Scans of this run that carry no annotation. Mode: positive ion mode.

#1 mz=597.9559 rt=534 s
115.0746 13
115.1105 20
173.1511 48
175.1301 33
195.1012 13
214.1578 15
231.1944 42
233.1719 14
241.1969 15
269.7166 36
270.2222 15
295.1867 39
296.1916 14
298.7362 21
299.2366 19
317.1723 45
318.1757 21
327.7632 13
405.3120 16
595.4385 15
595.4847 14
597.9535 100

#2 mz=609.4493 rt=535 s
115.1104 7
117.0903 4
173.1518 12
174.1569 3
214.1537 4
231.1956 5
269.7171 4
290.2349 3
295.2232 4
298.7382 4
577.4784 4
597.9537 23
598.4557 12
598.9605 5
599.4586 4
600.4347 10
600.9324 6
601.4379 4
606.4674 67
606.9681 49
607.4695 26
609.4480 100

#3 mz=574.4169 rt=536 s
93.0680 15
118.1219 14
147.1238 16
162.1030 14
163.0764 14
195.1047 20
205.1161 14
227.2005 30
243.1383 18
317.1678 34
318.1958 17
384.4047 17
520.4107 15
537.4130 17
538.4165 27
539.4307 20
554.5056 28
571.3899 15
572.4250 19
572.4679 17
572.5233 25
574.4127 100

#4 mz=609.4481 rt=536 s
115.1111 7
173.1516 10
175.1317 6
231.1940 7
243.1710 6
269.7184 8
301.2161 8
311.2151 5
327.7573 5
371.2359 4
597.9559 15
598.4503 23
598.9581 9
599.4630 8
600.4365 18
600.9349 8
601.4250 5
605.9487 5
606.4661 87
606.9700 66
607.4694 42
609.4471 100

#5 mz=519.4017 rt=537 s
91.0555 4
106.0343 3
154.9641 3
161.1299 3
175.1116 3
176.1339 3
177.0913 5
205.1617 3
207.0999 3
209.1506 3
211.1075 4
233.1140 20
234.1146 4
251.1193 3
257.1675 3
337.0998 3
458.3234 3
477.3106 6
479.8258 3
505.4083 3
517.3850 100
519.3969 23

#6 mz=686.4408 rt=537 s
157.1190 15
214.1548 12
228.1281 12
247.2382 12
249.1237 12
265.1611 15
275.2130 12
319.1878 21
351.7434 14
355.3358 12
375.2220 19
439.2034 16
440.2026 14
517.3899 13
611.9206 15
649.5443 19
665.4604 19
682.5545 12
683.4877 17
683.5309 21
684.4920 15
686.4417 100

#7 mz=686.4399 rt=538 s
115.0735 10
173.1310 8
192.1805 8
195.1353 9
206.1396 9
217.1541 9
235.1591 9
241.1915 9
253.1945 8
321.2404 17
331.1653 9
375.2143 9
429.2587 10
441.2159 15
511.4153 11
665.4609 10
667.4692 9
668.5253 9
683.4819 17
683.5435 9
684.4700 9
686.4348 100

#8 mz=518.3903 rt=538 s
105.0318 29
111.0800 16
166.1322 22
171.1407 16
173.1519 15
177.0935 25
178.0998 25
189.0841 16
195.1353 18
233.1156 41
259.1257 18
271.2202 17
283.1790 17
317.7048 20
337.1035 15
339.3192 15
406.0144 18
429.3842 19
477.3084 39
512.3644 19
515.3521 18
518.3881 100

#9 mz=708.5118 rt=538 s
105.0688 5
117.0633 5
161.1360 5
267.1591 7
269.7210 5
298.6783 5
315.1691 5
327.0797 9
365.1349 100
366.1378 40
367.1369 6
368.1999 5
383.1389 16
437.2523 5
439.2033 15
440.2029 12
495.2586 18
496.2630 6
663.4492 32
664.4582 14
704.5919 5
708.5210 31

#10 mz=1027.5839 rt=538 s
105.0315 4
195.0770 5
223.1379 5
239.2356 4
243.0975 6
244.1096 4
250.1509 4
353.1729 5
365.1336 100
366.1374 41
367.1445 5
381.2267 5
495.2642 5
496.2666 6
520.3971 5
522.3582 4
664.4572 6
665.4548 5
685.4379 21
686.4347 9
709.4213 5
1027.5934 5

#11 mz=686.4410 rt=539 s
101.0919 6
111.0800 10
155.1349 7
206.1311 7
233.1732 12
253.0522 8
286.2720 8
293.2068 7
321.2387 10
328.0755 7
361.2336 12
367.2111 7
371.2237 7
377.2311 15
384.2449 7
385.1397 7
395.3640 11
411.3600 11
441.2039 7
512.4184 8
666.4612 9
686.4368 100

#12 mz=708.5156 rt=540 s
175.1326 6
307.1185 4
323.2911 4
327.0780 8
365.1337 100
366.1357 17
367.1353 4
383.1380 18
384.1409 3
401.2251 3
416.2817 3
439.1996 6
440.1944 5
495.2632 5
496.2629 10
641.5074 4
663.4498 21
664.4489 13
704.5914 3
705.4774 6
706.4883 4
708.5109 27

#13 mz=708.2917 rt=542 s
117.0908 3
123.0821 6
169.0844 4
241.1890 4
283.1721 4
327.0759 3
365.1339 100
366.1382 26
367.1360 5
368.1463 3
383.1397 11
384.1435 4
439.2020 5
495.2638 4
663.4495 7
664.4556 3
704.4878 4
704.6443 4
705.4609 3
705.5261 8
706.5647 5
706.7833 3

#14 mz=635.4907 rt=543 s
115.1148 10
117.0887 8
135.0475 6
173.1501 12
174.1563 6
195.1240 6
233.1713 7
241.1884 6
283.2628 13
313.2060 6
362.2497 7
395.3608 6
601.4867 9
617.4670 7
618.4714 8
626.9774 14
627.4863 18
632.4728 10
632.5864 9
633.4548 19
633.5712 7
635.4864 100

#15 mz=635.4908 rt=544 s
115.1111 4
117.0913 7
173.1508 10
231.1878 5
233.1717 4
298.7373 4
327.7560 5
347.2608 3
356.7799 5
369.2647 4
413.3769 3
414.8266 3
626.9774 16
627.4730 16
627.9666 7
629.4539 6
629.9465 6
632.5443 4
633.4185 7
633.4616 6
633.5377 6
635.4875 100

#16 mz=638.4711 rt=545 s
115.1097 15
117.0896 11
173.1514 13
174.1549 6
214.1562 4
231.1931 7
233.1742 6
243.1779 7
261.2067 5
289.2334 6
298.7386 5
605.4838 4
626.9767 25
627.4792 32
627.9777 8
628.4802 6
629.4488 14
629.9555 8
635.4896 100
635.9897 70
636.4939 47
638.4674 98

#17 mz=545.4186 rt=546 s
151.0734 9
153.9879 9
173.8248 12
251.1517 9
261.1428 8
262.1458 9
283.1721 8
313.2798 9
378.1891 8
389.3042 11
480.8189 11
541.5565 9
542.4146 13
542.4785 6
543.3953 20
543.4384 13
545.4121 100

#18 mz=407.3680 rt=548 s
121.1020 8
139.1468 6
148.1239 6
149.1322 6
171.1147 7
173.0891 6
175.1465 9
192.1804 6
195.1285 7
203.1773 44
203.2496 6
204.1803 16
215.1797 9
217.1922 35
251.0432 37
255.2073 9
257.2257 8
311.2762 8
365.1370 11
389.2926 7
405.1655 8
407.3660 100

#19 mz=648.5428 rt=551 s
173.1526 11
175.1308 13
191.1428 11
193.1297 12
233.1752 12
234.1763 14
277.2186 11
315.2910 15
323.2963 14
324.2926 17
337.1020 100
338.1054 16
361.2354 49
377.2275 13
379.2475 12
392.4489 12
485.8063 13
632.5085 18
645.4752 24
646.4855 13
646.5953 12
648.5373 54

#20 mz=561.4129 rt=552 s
105.0743 5
106.0630 5
109.0693 5
121.0591 5
123.1175 5
125.0909 5
132.0882 5
145.0978 5
169.1206 5
189.1607 7
259.2057 5
261.1073 5
262.2412 8
263.2674 6
277.2169 5
366.3177 6
464.3702 5
544.4985 11
545.5032 5
546.5258 9
559.3947 13
561.4104 100

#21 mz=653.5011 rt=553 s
91.0518 9
151.0760 9
167.0714 9
185.1543 9
227.1322 9
234.1582 9
282.1394 9
295.1902 11
336.2207 9
337.1027 100
338.1024 24
339.1031 13
361.2302 12
371.2456 17
377.2215 9
379.2447 13
411.3560 15
602.5242 9
634.5178 11
649.9992 11
651.5123 14
653.4973 95

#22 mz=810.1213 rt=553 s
115.1106 12
117.0905 15
173.1522 19
175.1327 14
194.1340 9
199.1690 13
227.1293 11
255.2312 9
283.2621 19
291.2382 10
300.2919 8
345.2558 8
365.1380 14
366.2949 8
381.3160 9
774.0541 8
807.4957 9
807.5639 12
807.6295 13
808.0960 9
808.5840 12
810.1133 100

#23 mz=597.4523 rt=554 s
99.0395 6
107.0821 6
121.0984 6
123.0799 7
133.1055 6
169.0838 6
189.1660 9
259.1757 8
277.1823 11
293.1739 9
295.1778 8
296.1991 6
307.7133 7
317.2052 6
411.3599 100
412.3629 36
413.3657 9
423.3575 6
563.4353 6
577.4493 7
578.4441 6
579.4888 6

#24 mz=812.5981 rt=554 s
115.0713 7
115.1103 12
173.1505 11
176.1339 11
201.1080 10
224.1785 9
231.1938 10
233.1720 9
243.2063 14
261.2003 8
277.1887 8
283.2615 34
337.1033 9
366.1406 9
417.1706 8
798.6617 11
809.5156 9
809.6121 100
810.1205 96
810.2405 9
810.6187 66
812.5936 62

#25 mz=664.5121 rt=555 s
161.1385 9
173.1457 14
199.1661 9
243.1723 9
298.7469 9
353.2946 9
395.3691 10
423.1858 9
465.3387 9
495.2672 12
533.3800 9
585.9108 11
601.4227 12
655.9901 13
656.5099 12
658.1662 10
659.2479 9
661.4593 30
662.4922 13
662.5223 10
662.9974 10
664.5077 100

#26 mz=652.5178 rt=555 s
111.0811 16
159.1172 16
163.1103 13
177.1247 15
185.1164 11
223.1319 23
261.1471 15
267.1596 13
283.2620 15
297.1661 37
298.1767 13
337.1044 100
338.1019 40
343.2232 30
361.2380 58
362.2356 13
379.2471 37
381.2423 13
411.3608 40
649.4859 17
650.4988 12
652.5120 35

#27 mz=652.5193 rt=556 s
105.0723 18
125.0931 18
149.0964 11
185.1354 11
186.1566 11
209.1161 17
230.1716 11
267.1554 23
283.2611 19
297.1695 16
309.1694 11
337.1024 100
338.1077 26
339.1106 12
361.2330 35
362.2363 17
379.2470 47
411.3615 42
631.4361 11
649.4742 16
650.4882 12
652.5164 43

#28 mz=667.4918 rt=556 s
115.1092 18
117.0898 17
157.1236 11
173.1534 15
214.1427 6
227.1292 6
231.1943 8
233.1707 7
309.2719 7
327.7550 6
337.1048 8
365.1435 6
378.2319 6
633.5103 7
656.0038 21
656.4883 14
658.4883 10
663.4799 6
664.5088 97
665.0120 56
665.5110 37
667.4866 100

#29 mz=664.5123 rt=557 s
115.1105 4
116.1114 2
117.0889 3
173.1533 8
174.1539 2
231.1919 3
233.1774 2
269.7173 2
289.2350 2
291.2143 2
321.9714 2
347.2634 2
429.2804 2
655.9958 12
656.4973 5
656.9948 2
658.4753 4
658.7224 2
659.4739 2
661.4684 4
662.4775 2
664.5095 100

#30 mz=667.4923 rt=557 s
115.1096 7
117.0898 6
173.1514 15
174.1536 5
175.1277 5
231.1950 10
233.1688 6
269.7111 5
371.2351 6
387.2076 5
633.4742 5
655.9973 15
656.4979 15
657.0010 9
658.4783 5
658.9752 5
659.4786 5
664.5079 100
665.0096 83
665.5115 53
665.8171 5
667.4872 62

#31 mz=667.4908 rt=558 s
115.1100 13
117.0880 5
173.1533 14
231.1937 5
233.1737 3
272.1935 3
298.7415 3
299.2397 3
301.2157 3
327.7648 3
347.2805 5
365.1301 5
655.9931 12
656.4971 12
657.0004 5
657.5012 4
658.4733 4
664.5089 100
665.0104 97
665.4429 3
665.5121 39
667.4887 90

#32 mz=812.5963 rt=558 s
105.0702 4
115.1120 11
117.0892 12
173.1522 18
174.1576 7
231.1943 14
233.1722 5
260.2437 5
365.1319 10
371.2389 7
499.3361 5
645.4434 5
802.0872 5
803.5236 4
809.1058 8
809.5397 6
809.6124 100
809.6966 8
810.1163 72
810.2985 5
810.6178 59
812.5925 76

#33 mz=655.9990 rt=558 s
115.1112 26
117.0905 17
173.1500 19
175.1263 18
231.1926 21
270.2179 17
277.1800 14
283.2589 23
301.2181 17
309.2733 32
327.7609 24
338.1042 20
356.7847 17
379.2453 74
401.2268 77
402.2314 18
411.3602 28
575.4573 14
621.4688 14
652.5150 24
653.5275 34
655.9972 100

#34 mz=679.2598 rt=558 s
211.1450 5
255.2327 5
267.1634 8
283.2625 27
337.1016 66
337.1800 5
338.1041 19
348.7592 5
361.2314 14
363.2459 7
365.1359 100
365.7888 6
366.1370 31
367.1704 5
379.2394 5
663.4591 11
663.5352 5
675.4465 5
675.5137 6
676.6188 13
677.4859 14
677.6151 8

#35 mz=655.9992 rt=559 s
96.0860 13
115.1115 13
173.1513 60
214.1590 19
231.1927 14
233.1725 22
269.7128 39
272.2012 16
277.1953 13
309.2767 23
327.7630 16
361.2330 17
379.2427 29
380.2477 13
386.8156 16
401.2311 61
411.3638 15
637.4602 15
652.5146 15
653.5217 48
654.4720 24
656.0002 100

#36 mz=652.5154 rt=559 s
115.1136 11
167.1047 14
173.1519 27
199.1455 13
233.1710 13
269.7192 9
313.1543 9
337.1030 100
338.1093 31
361.2357 29
365.1325 10
377.2367 9
379.2493 18
380.2434 9
381.2575 10
411.3618 14
481.3684 9
642.4847 9
649.4933 13
650.4932 16
650.5781 13
652.5138 23

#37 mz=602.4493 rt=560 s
95.0812 22
109.1025 21
120.0811 19
121.1028 34
123.0799 20
134.1042 23
136.1240 32
167.1022 29
213.1680 21
227.1801 26
261.1055 30
299.7305 22
309.2791 27
317.1690 91
318.1747 68
365.1334 46
366.1382 40
411.3605 89
412.3635 100
539.4213 20
600.4322 25
602.4485 82

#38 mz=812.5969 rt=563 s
115.1103 10
117.0902 7
157.1156 3
173.1509 23
174.1539 3
175.1303 6
214.1529 4
231.1947 16
233.1745 7
241.1983 4
283.2613 6
291.2127 4
365.1356 5
371.2342 3
801.0903 3
801.5798 3
808.6797 9
809.1195 4
809.6149 100
810.1170 94
810.6165 49
812.5931 79

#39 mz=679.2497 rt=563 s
161.0945 3
173.1472 3
199.1701 5
239.1636 12
255.2293 5
256.2329 3
267.1253 4
283.2624 10
284.2679 6
337.1028 41
337.1946 3
338.1058 12
361.2291 3
365.1339 100
366.1362 20
367.1365 4
379.2466 5
380.2465 3
675.4695 5
676.5150 3
676.5881 4
677.5214 5

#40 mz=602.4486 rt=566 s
124.1210 7
157.0798 8
179.1028 8
183.1068 7
214.1514 8
252.9129 8
265.2581 7
286.2753 7
288.2094 7
301.1813 7
311.2247 7
317.1695 71
318.1770 23
319.1852 16
337.1017 7
344.2294 7
365.1324 29
462.2089 7
600.4413 17
600.4604 10
600.4712 12
602.4481 100

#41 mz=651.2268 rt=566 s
93.0699 7
149.0952 14
209.1219 8
255.2283 10
267.1627 11
295.1813 8
323.2127 9
333.1979 8
337.1038 100
338.1093 15
339.1037 16
344.2236 12
361.2404 27
362.2363 8
363.2437 13
365.1336 10
379.2498 36
380.2448 8
647.4819 8
648.4875 8
648.6007 10
649.4698 28

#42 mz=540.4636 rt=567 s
99.0424 9
105.0713 5
119.0840 6
123.1184 4
129.0542 7
130.0578 5
133.1005 12
147.1204 4
175.1107 10
181.1186 4
183.1362 4
193.1205 20
211.1315 100
212.1328 17
213.1391 6
250.2549 10
269.2624 5
504.4801 6
505.4305 5
522.4857 6
523.4810 7
538.4261 4

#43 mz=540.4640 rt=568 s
99.0424 7
113.0595 5
125.0597 2
129.0538 3
133.0992 9
145.1021 3
151.1077 3
157.0964 3
175.1107 5
193.1208 16
194.1264 3
195.1351 3
205.1076 3
211.1319 100
212.1349 16
213.1355 3
228.1598 3
250.2518 5
504.4744 6
522.4844 10
523.4827 2
538.4280 4

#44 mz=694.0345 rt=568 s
97.0630 11
101.0959 17
115.1107 17
117.0901 16
173.1510 21
227.2072 15
231.1953 12
233.1703 15
255.2332 40
309.2791 15
377.2391 12
601.4202 12
679.5118 13
685.0201 18
685.5198 28
687.4863 15
690.5066 12
691.4271 15
691.5117 24
691.5822 12
692.5038 17
694.0319 100

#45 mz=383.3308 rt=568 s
119.0854 6
155.0631 6
170.1097 8
181.9544 6
190.8997 5
227.1712 6
287.1203 6
317.1346 6
345.2336 9
381.1266 12
381.2577 18
383.3283 100

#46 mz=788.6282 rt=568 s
171.7890 11
243.1755 11
247.1945 11
262.2476 12
263.2535 15
278.1728 14
280.2619 17
281.2685 11
307.2621 14
309.2765 26
337.1027 16
351.3036 11
610.5614 11
626.5696 100
627.5723 51
628.5880 17
768.6119 11
777.5871 13
784.5573 12
785.5568 18
785.6346 15
786.6116 13

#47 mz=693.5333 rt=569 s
115.0778 4
115.1126 8
116.1145 4
117.0883 9
141.1122 3
173.1541 8
174.1531 3
175.1318 6
219.2114 4
255.2297 18
282.2412 4
298.7504 5
309.2750 5
337.1984 4
381.1046 4
685.0148 16
685.5127 12
687.9918 4
690.5268 5
690.5883 6
691.5169 9
693.5291 100

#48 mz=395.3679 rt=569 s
95.0482 8
115.0500 7
117.0680 15
119.0860 14
131.0915 15
133.1036 14
145.0993 11
147.1162 25
159.1183 14
173.1304 14
177.0929 7
195.1217 21
203.1817 7
235.2302 7
251.0461 9
262.2619 7
287.2714 7
302.2865 8
343.2122 8
367.3230 7
393.2434 7
395.3651 100

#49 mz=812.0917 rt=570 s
115.1106 10
117.0906 7
157.1231 4
173.1521 41
174.1546 6
175.1292 11
231.1965 13
233.1735 7
283.2633 4
284.2645 10
347.2869 4
405.3170 5
776.5812 4
801.6043 4
808.5531 4
808.6136 5
808.6678 6
808.7108 5
809.6155 100
810.1147 88
810.5211 3
812.0927 76

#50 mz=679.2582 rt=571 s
186.1187 3
214.8095 3
241.2046 3
247.1664 3
255.2022 3
284.2588 4
291.1975 3
335.1953 3
337.1033 64
338.1090 10
362.2462 5
365.1331 100
366.1368 24
367.1382 10
379.2484 4
415.3253 4
481.3775 3
663.4599 3
676.5159 4
676.5914 4
677.4742 5
677.5230 3

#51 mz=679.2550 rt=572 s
95.0852 3
115.1124 6
231.1937 5
233.1737 5
272.6959 3
283.2601 4
291.2137 5
298.7473 4
323.2991 5
337.1031 41
338.1073 6
365.1337 100
366.1362 29
367.1381 6
379.2469 3
399.3006 4
515.4026 4
675.5078 5
676.4140 4
676.5202 4
677.4227 4
677.5037 8

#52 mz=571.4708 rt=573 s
133.0805 9
143.0838 10
158.1033 10
165.9273 8
265.1807 10
279.1553 9
285.2202 9
289.2299 8
295.2284 8
310.2087 8
337.1011 10
365.1394 9
367.2622 11
372.2320 9
411.3601 100
412.3674 15
413.3806 12
481.5130 9
483.2159 10
501.4162 9
569.3693 10
569.5543 10

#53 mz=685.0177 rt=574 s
115.1111 33
173.1505 100
231.1920 43
243.1773 32
269.7177 48
289.2383 25
291.2163 33
298.7366 27
327.7619 26
330.2253 35
356.7748 26
359.2517 26
402.2346 32
403.2368 32
404.2443 26
481.8575 30
676.4943 31
681.5721 34
682.5602 40
682.8300 26
683.4947 71
685.0166 92

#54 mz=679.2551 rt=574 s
117.0889 4
121.1038 2
281.2385 4
284.2640 4
309.2732 3
316.8939 3
327.0723 3
337.1031 42
338.1055 8
363.2461 4
365.1347 100
366.1354 18
367.1391 3
377.2312 3
389.2535 3
425.7788 3
443.8406 5
675.4709 3
676.5276 4
676.5968 3
677.4706 6
677.4974 5

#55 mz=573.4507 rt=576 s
95.0812 10
109.1025 11
110.1036 8
137.0965 9
141.0553 7
151.0784 8
177.0930 11
195.1325 12
202.1373 10
247.1257 8
261.1371 13
279.2382 9
309.1904 8
310.2680 8
332.1718 9
337.1055 9
371.2313 14
490.4448 9
553.4518 10
570.4083 8
571.4406 9
573.4492 100

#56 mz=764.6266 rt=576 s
125.0953 7
137.0953 7
175.1327 10
177.1142 9
233.1561 13
281.2451 12
283.2619 100
284.2642 14
307.2664 25
322.2284 9
324.2992 10
365.1362 8
445.2836 12
727.6059 8
760.5532 8
761.5492 22
761.6552 9
762.0425 12
762.5495 12
762.6418 28
763.0776 11
764.6379 45

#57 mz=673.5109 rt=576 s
109.1062 10
228.1581 9
245.2322 10
281.2455 32
282.2499 26
283.2579 15
284.2677 10
291.2619 9
307.2615 13
308.2699 11
309.2783 60
337.1058 12
359.2164 16
361.2333 13
365.1321 22
389.2242 9
392.2402 13
592.3871 11
639.5535 12
670.5117 14
671.4933 19
673.5021 100

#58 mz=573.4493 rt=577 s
125.1309 5
147.1013 10
151.1053 5
152.0771 5
199.1247 5
199.1466 5
241.1768 7
254.1952 5
261.1400 7
262.1508 5
309.1940 5
309.2779 5
329.3227 6
337.1035 13
365.1363 8
407.7229 5
453.4545 5
553.4379 5
570.4750 8
571.4489 8
571.5819 6
573.4486 100

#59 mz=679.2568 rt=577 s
183.1417 2
227.1982 2
233.1667 2
281.2461 2
284.2719 2
298.2764 2
309.2744 2
337.1030 45
338.1085 12
365.1346 100
366.1393 26
367.1400 2
675.9717 4
676.0413 2
676.4867 5
676.6064 3
676.8345 2
676.9821 4
677.1686 2
677.4851 3
677.5579 6
677.6098 2

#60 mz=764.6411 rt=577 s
123.0756 25
167.1434 24
173.1503 32
176.1348 22
209.1420 21
269.7130 21
281.2419 26
283.2613 100
284.2677 39
285.2146 22
307.2583 34
319.2198 23
323.2961 29
337.9144 26
365.1313 24
430.3035 32
465.3776 26
545.4006 29
747.5823 35
748.9169 24
762.5859 38
762.6514 44

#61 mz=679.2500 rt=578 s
95.0851 8
117.0892 8
179.1175 3
183.1014 4
185.1301 4
283.2595 5
291.2281 4
337.1037 52
338.1067 19
339.1096 5
356.7728 4
359.1237 4
359.2254 4
365.1353 100
366.1381 28
367.1466 6
640.7831 4
675.4723 4
675.9948 4
676.4873 6
676.6064 8
677.4921 5

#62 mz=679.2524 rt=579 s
107.9675 3
149.0934 3
183.0973 4
251.2024 3
279.1639 3
283.2606 5
284.2699 4
309.2706 3
337.1031 59
338.1080 8
339.1168 6
363.2459 4
365.1340 100
366.1388 33
367.1386 3
397.2824 3
676.5316 3
676.6103 3
677.0446 3
677.1119 3
677.4275 3
677.5984 4

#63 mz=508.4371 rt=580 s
111.0427 46
112.0469 11
123.0778 9
133.1029 10
135.1146 8
137.0535 9
143.1052 8
146.0647 9
155.1102 9
161.0958 29
179.1055 100
180.1060 9
181.1190 8
209.1507 8
237.1877 12
306.8840 8
307.2917 8
311.1703 8
365.1354 8
395.3018 9
423.8080 9
465.3820 8

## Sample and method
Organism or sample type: Homo sapiens
Instrument: maXis
Study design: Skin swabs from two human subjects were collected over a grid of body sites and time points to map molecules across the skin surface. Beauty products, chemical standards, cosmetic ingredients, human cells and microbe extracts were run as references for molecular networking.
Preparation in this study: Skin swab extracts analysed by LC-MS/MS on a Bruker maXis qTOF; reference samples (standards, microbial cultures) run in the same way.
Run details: material: skin swab
Dataset: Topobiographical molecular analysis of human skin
